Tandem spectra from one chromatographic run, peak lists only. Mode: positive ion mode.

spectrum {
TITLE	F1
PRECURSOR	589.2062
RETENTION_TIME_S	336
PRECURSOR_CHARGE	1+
343.1541 (137) 325.1430 (152) 313.1423 (66) 297.1114 (122)
293.1164 (99) 247.0600 (246) 205.0493 (128) 189.0904 (117)
189.0545 (1000) 177.0910 (111) 175.0753 (137) 163.0751 (93)
161.0597 (169) 137.0597 (438)
}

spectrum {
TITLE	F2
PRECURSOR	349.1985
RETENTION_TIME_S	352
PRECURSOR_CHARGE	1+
349.1978 (1000) 331.2235 (64) 331.1900 (63) 331.1562 (77)
285.1844 (63) 257.1891 (71) 251.1063 (56) 171.1174 (53)
133.1014 (70) 107.0861 (57) 105.0697 (59) 95.0860 (89)
91.0545 (78) 81.0703 (106)
}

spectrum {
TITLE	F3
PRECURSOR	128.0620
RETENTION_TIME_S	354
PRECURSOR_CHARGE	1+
128.0621 (1000) 109.1015 (58) 95.0291 (23) 86.9652 (25)
81.0705 (34) 71.0498 (40) 67.0548 (31) 57.0706 (22)
55.0552 (22)
}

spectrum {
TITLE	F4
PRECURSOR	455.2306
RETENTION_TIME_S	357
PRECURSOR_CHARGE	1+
455.2337 (32) 409.2256 (88) 391.2167 (75) 358.2060 (63)
353.1994 (241) 336.1916 (70) 335.1889 (1000) 317.1779 (323)
282.0437 (22) 249.1481 (31) 163.1111 (42) 109.1017 (26)
107.0855 (25) 95.0860 (30)
}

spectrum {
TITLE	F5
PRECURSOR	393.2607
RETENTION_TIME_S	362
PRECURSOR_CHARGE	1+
393.2609 (1000) 389.1612 (21) 375.2512 (11) 347.1168 (10)
293.1716 (6) 169.0473 (6) 161.0117 (7) 96.0184 (6)
}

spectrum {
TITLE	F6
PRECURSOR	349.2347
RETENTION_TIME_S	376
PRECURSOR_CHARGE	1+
349.2350 (1000) 303.2324 (18) 268.1751 (16) 218.0314 (14)
217.1221 (19) 203.8427 (14) 191.1066 (14) 109.1016 (24)
107.0863 (15) 107.0501 (13) 99.0808 (18) 93.0705 (14)
81.0704 (21) 71.0861 (29)
}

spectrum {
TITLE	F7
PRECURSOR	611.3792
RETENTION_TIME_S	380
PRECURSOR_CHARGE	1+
374.1775 (81) 352.1640 (32) 351.1609 (346) 334.1531 (89)
333.1509 (1000) 332.1413 (53) 331.1345 (302) 329.1197 (56)
285.1289 (47) 283.1156 (118) 281.0992 (31) 276.2638 (18)
149.1320 (18) 78.8693 (19)
}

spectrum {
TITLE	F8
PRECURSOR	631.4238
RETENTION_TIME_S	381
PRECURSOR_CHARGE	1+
358.2047 (38) 354.2031 (28) 353.1997 (237) 336.1923 (82)
335.1890 (1000) 333.1761 (11) 318.1822 (28) 317.1783 (347)
}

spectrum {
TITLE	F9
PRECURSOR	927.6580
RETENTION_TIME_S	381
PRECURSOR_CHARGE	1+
789.5604 (11) 746.8778 (12) 613.4166 (13) 596.4077 (16)
595.4030 (79) 376.2169 (12) 358.2052 (54) 354.2025 (17)
353.1997 (284) 336.1923 (82) 335.1890 (1000) 328.3910 (11)
318.1808 (19) 317.1788 (253)
}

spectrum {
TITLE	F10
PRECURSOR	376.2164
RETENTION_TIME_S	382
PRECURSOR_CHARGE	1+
376.2163 (41) 358.2978 (35) 358.2052 (69) 353.2002 (222)
336.1922 (128) 335.2268 (64) 335.1891 (1000) 335.1571 (58)
317.1775 (293) 285.0317 (36) 266.8791 (36) 223.0664 (33)
95.0857 (44) 80.9485 (46)
}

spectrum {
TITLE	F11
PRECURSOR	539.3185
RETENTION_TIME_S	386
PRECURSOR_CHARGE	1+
539.3155 (1000) 521.4361 (74) 197.1331 (76) 176.0754 (62)
169.1011 (71) 125.0955 (76) 109.1015 (94) 97.1020 (128)
91.0542 (73) 83.0860 (78) 81.0706 (115) 67.0549 (109)
}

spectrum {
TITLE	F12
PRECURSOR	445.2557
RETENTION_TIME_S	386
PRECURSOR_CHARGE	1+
445.2536 (1000) 409.2723 (38) 402.2710 (30) 401.2653 (151)
230.7616 (25) 118.1371 (26) 104.0568 (25) 95.0857 (26)
}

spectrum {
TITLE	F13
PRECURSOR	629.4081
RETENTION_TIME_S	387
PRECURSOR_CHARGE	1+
462.5310 (67) 390.3542 (64) 369.1947 (112) 352.1873 (122)
351.1837 (690) 334.1770 (98) 333.1737 (1000) 297.1360 (89)
290.2634 (53) 165.9649 (57)
}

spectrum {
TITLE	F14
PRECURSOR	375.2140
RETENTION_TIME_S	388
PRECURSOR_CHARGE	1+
375.2126 (1000) 369.1939 (59) 352.1877 (191) 351.3988 (40)
351.1844 (310) 335.1863 (46) 334.1761 (70) 333.1733 (196)
291.2125 (48) 66.9810 (39)
}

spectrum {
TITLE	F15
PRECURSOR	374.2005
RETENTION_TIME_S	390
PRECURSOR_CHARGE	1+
374.1965 (59) 369.1936 (281) 352.1885 (100) 351.1841 (1000)
333.1732 (328) 249.8974 (46) 241.8448 (43) 119.0852 (65)
}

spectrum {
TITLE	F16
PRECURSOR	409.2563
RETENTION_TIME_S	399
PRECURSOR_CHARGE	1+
409.2553 (1000) 353.2017 (125) 188.0412 (54) 161.0852 (65)
}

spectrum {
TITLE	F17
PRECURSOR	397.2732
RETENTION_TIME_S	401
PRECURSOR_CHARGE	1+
397.2723 (1000) 338.2113 (58) 103.0806 (49) 95.0862 (58)
78.9261 (47) 71.0864 (75) 67.0549 (55)
}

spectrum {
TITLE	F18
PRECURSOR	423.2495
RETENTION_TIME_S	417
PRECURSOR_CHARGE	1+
395.1992 (685) 394.1949 (1000) 367.2187 (496) 268.9065 (406)
138.8357 (383) 111.9286 (407) 99.0811 (442)
}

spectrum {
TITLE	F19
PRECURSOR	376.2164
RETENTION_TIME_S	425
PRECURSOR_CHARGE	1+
376.2146 (67) 372.2115 (34) 371.2103 (223) 354.2029 (125)
353.1996 (1000) 335.2193 (23) 335.1880 (338) 335.1517 (13)
264.0942 (19) 189.0424 (40) 171.0322 (25) 109.1011 (22)
64.8940 (16)
}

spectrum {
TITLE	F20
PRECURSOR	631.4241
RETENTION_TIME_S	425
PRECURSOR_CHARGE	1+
631.4225 (67) 376.2581 (12) 376.2162 (58) 372.2162 (16)
371.2102 (223) 354.2031 (73) 353.1995 (1000) 336.1927 (30)
335.1887 (384) 189.0427 (28) 171.0331 (25)
}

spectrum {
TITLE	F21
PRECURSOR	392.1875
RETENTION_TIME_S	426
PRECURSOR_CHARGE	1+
392.1891 (61) 370.1745 (135) 369.1720 (1000) 351.1603 (402)
349.1458 (170) 235.1308 (558) 149.0236 (134) 139.0399 (66)
68.0507 (48) 65.0466 (51)
}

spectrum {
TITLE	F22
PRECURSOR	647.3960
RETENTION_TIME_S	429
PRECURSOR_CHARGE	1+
392.1860 (118) 387.1837 (80) 370.1752 (109) 369.1717 (1000)
368.1782 (50) 367.1620 (53) 352.1667 (57) 351.1610 (414)
349.1452 (149) 342.9930 (48) 335.2190 (183) 319.2260 (47)
271.0625 (537) 121.9242 (47)
}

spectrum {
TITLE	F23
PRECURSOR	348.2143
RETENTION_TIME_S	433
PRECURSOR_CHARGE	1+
348.2142 (1000) 331.2115 (51) 330.2032 (19) 317.2081 (32)
246.1105 (49) 232.0944 (66) 219.0815 (23) 218.1504 (17)
218.0783 (334) 205.0835 (17) 176.0680 (278) 150.0649 (30)
137.0574 (19) 105.0312 (53)
}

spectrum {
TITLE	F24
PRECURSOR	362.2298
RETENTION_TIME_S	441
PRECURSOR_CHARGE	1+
362.2296 (1000) 331.2250 (230) 315.2326 (71) 255.2653 (75)
248.1434 (70) 233.1165 (96) 193.0840 (180) 165.1262 (68)
104.9489 (56) 90.0321 (71) 65.9180 (53)
}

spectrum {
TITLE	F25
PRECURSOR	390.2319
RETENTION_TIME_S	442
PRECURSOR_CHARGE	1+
390.2304 (66) 385.2260 (355) 383.0981 (55) 368.2195 (93)
367.2152 (1000) 349.2022 (375) 267.2933 (48) 203.0592 (85)
185.0466 (53) 155.0825 (42) 117.8412 (44) 91.9845 (42)
62.9311 (36)
}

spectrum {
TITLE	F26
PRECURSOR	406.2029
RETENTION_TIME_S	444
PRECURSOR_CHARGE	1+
406.2031 (88) 384.1917 (110) 383.1879 (1000) 365.1771 (449)
363.1615 (99)
}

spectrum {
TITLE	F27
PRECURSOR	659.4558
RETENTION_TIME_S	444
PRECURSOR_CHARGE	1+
659.4568 (71) 536.0266 (19) 390.2283 (76) 385.2253 (171)
368.2192 (77) 367.2154 (1000) 350.2088 (37) 349.2042 (476)
337.2054 (50) 323.1885 (27) 319.1953 (26) 221.9126 (20)
203.0589 (62) 185.0486 (22)
}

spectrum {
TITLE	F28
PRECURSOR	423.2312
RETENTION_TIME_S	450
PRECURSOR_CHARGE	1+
419.2336 (30) 418.2246 (214) 413.2192 (31) 400.2154 (34)
396.2126 (88) 395.2101 (1000) 391.1784 (35) 377.2000 (132)
359.1896 (35) 203.1794 (26) 119.0852 (23) 109.1016 (33)
95.0861 (37) 67.0547 (24)
}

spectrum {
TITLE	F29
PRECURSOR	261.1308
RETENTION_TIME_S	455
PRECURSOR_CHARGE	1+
261.1306 (1000) 243.2106 (144) 219.1731 (92) 163.1471 (62)
157.0108 (53) 145.1011 (54) 121.1442 (59) 118.9974 (47)
110.0952 (49) 95.0863 (82) 93.0703 (113) 50.9349 (43)
}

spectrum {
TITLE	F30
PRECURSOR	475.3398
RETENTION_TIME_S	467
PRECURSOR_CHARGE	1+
475.3389 (1000) 419.2347 (81) 363.1720 (594) 319.2226 (69)
307.1093 (238) 301.2136 (65) 251.0461 (275) 239.7750 (50)
109.1014 (62) 104.9464 (52) 70.0310 (44) 57.0706 (62)
57.0598 (38)
}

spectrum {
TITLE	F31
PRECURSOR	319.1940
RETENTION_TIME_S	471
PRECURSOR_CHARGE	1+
319.1934 (1000) 307.2982 (86) 56.9655 (97)
}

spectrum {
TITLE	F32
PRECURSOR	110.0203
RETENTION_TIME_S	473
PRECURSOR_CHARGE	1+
106.0152 (25) 97.0099 (174) 96.0097 (146) 90.9482 (27)
88.0047 (187) 87.0045 (1000) 86.0068 (22) 81.0704 (34)
77.9993 (39) 72.9377 (41) 69.0705 (48) 69.0456 (15)
67.0549 (107) 55.0549 (24)
}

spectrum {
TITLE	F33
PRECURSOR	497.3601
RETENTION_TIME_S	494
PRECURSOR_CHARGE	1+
497.3610 (1000) 465.3328 (162) 369.1638 (68) 311.3689 (61)
277.3478 (57) 172.2185 (64) 77.0997 (47)
}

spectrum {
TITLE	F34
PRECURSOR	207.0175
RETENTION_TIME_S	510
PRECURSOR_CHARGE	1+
207.0183 (13) 184.0014 (117) 166.0977 (21) 165.9904 (59)
165.1135 (61) 156.9903 (65) 148.0866 (28) 142.9752 (17)
138.9794 (21) 133.9746 (466) 124.0873 (17) 116.9722 (58)
115.9643 (1000) 74.9380 (23)
}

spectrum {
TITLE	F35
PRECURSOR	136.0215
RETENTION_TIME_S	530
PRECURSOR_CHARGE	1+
136.0214 (1000) 116.1248 (34) 109.0763 (115) 107.0859 (45)
91.0541 (31) 90.8878 (33) 81.0704 (39) 53.0089 (31)
}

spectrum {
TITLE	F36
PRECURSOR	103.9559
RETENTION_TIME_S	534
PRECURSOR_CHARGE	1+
62.9298 (1000) 60.0815 (80) 58.0659 (333)
}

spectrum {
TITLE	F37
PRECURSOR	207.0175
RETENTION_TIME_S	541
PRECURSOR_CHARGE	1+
207.0172 (14) 184.0015 (173) 166.0974 (24) 165.9910 (84)
165.1132 (56) 156.9905 (91) 148.0868 (39) 142.9752 (12)
133.9746 (512) 124.0872 (28) 116.9726 (45) 115.9642 (1000)
84.9464 (12) 83.0609 (13)
}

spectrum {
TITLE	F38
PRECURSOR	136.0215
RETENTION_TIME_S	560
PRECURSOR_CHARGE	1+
136.0216 (1000) 95.0853 (21)
}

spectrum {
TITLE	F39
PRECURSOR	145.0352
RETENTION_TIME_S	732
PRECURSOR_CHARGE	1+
145.0351 (49) 140.0297 (17) 123.0228 (13) 122.0194 (1000)
121.9663 (119) 120.9809 (12) 104.0091 (16) 102.9704 (27)
99.0444 (28) 97.0080 (78) 84.9602 (111) 78.9974 (12)
62.9298 (18)
}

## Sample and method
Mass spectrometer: Q Exactive
Study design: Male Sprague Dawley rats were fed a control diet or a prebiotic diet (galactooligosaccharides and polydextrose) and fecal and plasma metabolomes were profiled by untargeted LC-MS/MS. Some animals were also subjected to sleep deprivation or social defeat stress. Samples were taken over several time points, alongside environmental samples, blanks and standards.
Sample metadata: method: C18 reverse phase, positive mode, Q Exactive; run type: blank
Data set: ONR Primary - Stool and Plasma
